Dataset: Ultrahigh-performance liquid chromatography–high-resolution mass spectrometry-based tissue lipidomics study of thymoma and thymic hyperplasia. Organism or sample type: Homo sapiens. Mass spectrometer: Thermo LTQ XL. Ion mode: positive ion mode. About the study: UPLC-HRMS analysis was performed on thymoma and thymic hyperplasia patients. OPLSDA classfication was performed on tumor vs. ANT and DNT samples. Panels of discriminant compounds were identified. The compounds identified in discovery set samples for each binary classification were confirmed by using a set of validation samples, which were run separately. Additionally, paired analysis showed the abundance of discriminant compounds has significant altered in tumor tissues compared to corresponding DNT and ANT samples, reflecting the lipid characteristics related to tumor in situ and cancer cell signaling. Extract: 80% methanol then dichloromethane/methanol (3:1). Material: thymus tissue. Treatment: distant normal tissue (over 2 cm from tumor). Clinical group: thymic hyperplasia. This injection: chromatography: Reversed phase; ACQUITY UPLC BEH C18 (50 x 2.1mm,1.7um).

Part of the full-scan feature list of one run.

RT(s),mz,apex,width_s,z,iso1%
896,710.515,6.1e3,33,-,-
896,705.720,5.8e3,6,-,-
896,1001.821,5.6e3,12,1,85
896,518.454,5.3e3,33,-,-
897,798.678,1.7e4,7,1,54
897,580.600,6.8e3,7,1,39
897,736.539,6.7e3,10,-,-
897,384.934,6.4e3,41,-,-
898,904.757,2.9e4,13,1,60
898,902.741,2.6e4,12,1,62
898,929.759,1.1e4,13,-,-
898,679.706,7.6e3,5,1,41
899,956.788,4.5e4,10,1,62
899,568.564,8.3e3,52,-,-
899,744.668,7.8e3,8,1,57
899,880.711,6.7e3,12,1,57
900,958.804,6.6e4,9,1,56
900,992.845,1.4e4,11,1,81
900,964.813,9.3e3,14,1,65
900,716.637,6.4e3,9,1,45
901,803.699,2.1e4,8,1,49
901,928.756,1.9e4,12,-,-
901,844.675,1.4e4,10,1,45
901,990.829,8.9e3,11,-,-
901,1018.859,8.3e3,10,1,82
901,800.302,6.0e3,12,-,-
901,760.618,3.8e3,6,-,-
902,940.793,4.5e4,15,-,-
903,974.747,4.3e4,7,1,64
903,942.797,9.7e3,12,1,26
903,818.659,8.0e3,6,1,64
904,885.661,7.1e4,9,1,43
904,196.808,9.6e3,10,-,-
904,894.689,7.1e3,7,1,72
904,794.754,4.4e3,65,-,-
904,660.662,4.3e3,7,-,-
904,1087.626,3.7e3,11,-,-
905,837.678,5.4e4,9,1,41
905,827.675,1.7e4,6,2,101
905,203.927,1.2e4,8,-,-
